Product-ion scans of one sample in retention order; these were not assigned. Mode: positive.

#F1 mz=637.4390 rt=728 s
Ion m/z | Height
:-: | :-:
637.437 | 100
635.420 | 10
634.937 | 6
634.681 | 19
634.432 | 27
634.179 | 33
633.932 | 19
623.413 | 7
554.877 | 8
554.372 | 8
525.860 | 7
525.359 | 13
496.332 | 10
438.285 | 7
409.272 | 8
389.260 | 6
380.255 | 6
313.201 | 7
226.958 | 9
158.967 | 9
117.097 | 6
87.052 | 8

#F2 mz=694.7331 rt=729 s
Ion m/z | Height
:-: | :-:
693.223 | 48
692.968 | 68
692.715 | 100
692.466 | 76
692.227 | 24
691.975 | 29
691.724 | 34
691.476 | 26
681.710 | 14
681.456 | 11
612.918 | 11
583.393 | 14
563.371 | 12
554.376 | 13
497.324 | 15
496.335 | 18
467.309 | 15
438.291 | 13
226.956 | 15
175.137 | 10
117.097 | 18
87.050 | 12

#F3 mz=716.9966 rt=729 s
Ion m/z | Height
:-: | :-:
716.991 | 41
714.990 | 78
714.479 | 100
696.475 | 56
696.225 | 39
671.457 | 40
612.413 | 37
577.387 | 36
554.392 | 42
505.330 | 42
496.334 | 40
482.318 | 37
467.303 | 46
447.298 | 37
439.296 | 38
431.290 | 35
233.179 | 43
175.137 | 52
117.096 | 40
99.087 | 38
89.066 | 38
87.053 | 35

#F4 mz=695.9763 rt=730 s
Ion m/z | Height
:-: | :-:
695.973 | 100
693.466 | 25
693.219 | 41
692.968 | 47
692.719 | 64
692.467 | 37
681.706 | 18
681.449 | 16
679.464 | 16
612.419 | 12
584.387 | 16
577.373 | 12
555.369 | 11
554.380 | 11
525.349 | 12
496.337 | 13
439.279 | 12
438.293 | 14
233.178 | 17
175.141 | 14
157.128 | 14
117.098 | 25

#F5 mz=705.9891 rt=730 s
Ion m/z | Height
:-: | :-:
704.479 | 77
704.228 | 64
703.977 | 89
703.724 | 92
703.475 | 78
703.236 | 83
702.981 | 100
702.732 | 71
702.482 | 74
583.396 | 50
555.364 | 60
548.355 | 40
525.353 | 48
519.333 | 41
496.333 | 42
431.282 | 43
177.120 | 43
175.139 | 58
117.097 | 88
115.083 | 49
99.086 | 43
87.051 | 48

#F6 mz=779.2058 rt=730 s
Ion m/z | Height
:-: | :-:
779.208 | 100
777.025 | 5
760.194 | 5
759.861 | 5
759.524 | 6
547.369 | 5
518.348 | 6
505.338 | 5
496.335 | 5
489.324 | 5
467.311 | 8
460.302 | 8
438.291 | 7
431.284 | 6
409.271 | 7
402.260 | 5
389.259 | 6
380.251 | 5
373.242 | 5
186.129 | 5
175.138 | 5
117.098 | 11

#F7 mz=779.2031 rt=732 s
Ion m/z | Height
:-: | :-:
779.207 | 100
777.026 | 5
776.774 | 4
759.856 | 4
759.529 | 6
621.421 | 4
554.378 | 5
525.354 | 6
518.345 | 4
496.332 | 5
489.325 | 5
467.311 | 6
447.297 | 5
438.290 | 7
431.277 | 6
402.260 | 5
389.251 | 5
373.243 | 4
175.139 | 6
157.129 | 4
117.097 | 4
99.087 | 5

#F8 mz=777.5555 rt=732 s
Ion m/z | Height
:-: | :-:
775.197 | 39
774.866 | 100
774.533 | 100
774.195 | 74
759.859 | 60
759.515 | 48
679.466 | 41
525.355 | 49
518.348 | 44
505.337 | 39
496.333 | 53
489.325 | 66
467.314 | 45
438.294 | 69
431.284 | 40
409.270 | 40
389.250 | 47
233.180 | 47
186.128 | 46
175.139 | 51
117.097 | 68
99.088 | 40

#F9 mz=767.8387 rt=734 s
Ion m/z | Height
:-: | :-:
765.847 | 6
765.774 | 19
765.526 | 31
765.261 | 7
765.195 | 36
765.008 | 6
764.862 | 93
764.528 | 96
764.298 | 5
764.190 | 75
763.848 | 6
746.529 | 6
746.196 | 10
745.853 | 28
745.519 | 63
745.184 | 100
744.846 | 80
679.463 | 7
576.394 | 6
489.828 | 6
226.947 | 5
99.089 | 7

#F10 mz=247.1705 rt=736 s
Ion m/z | Height
:-: | :-:
165.117 | 8
148.093 | 30
125.095 | 6
124.093 | 100
107.067 | 11
83.068 | 4

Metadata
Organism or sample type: Mus musculus
Acquired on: impact
Extract: 50% methanol
Health: Chagas disease (infected)
Method: LC-MS C18 positive ESI, maXis Impact
Material: feces
Time: day 7 post-infection
Infection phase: post
Latitude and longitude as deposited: 32.84 N, 117.26 W
Treatment: Trypanosoma cruzi infection (CL+Luc)
Repository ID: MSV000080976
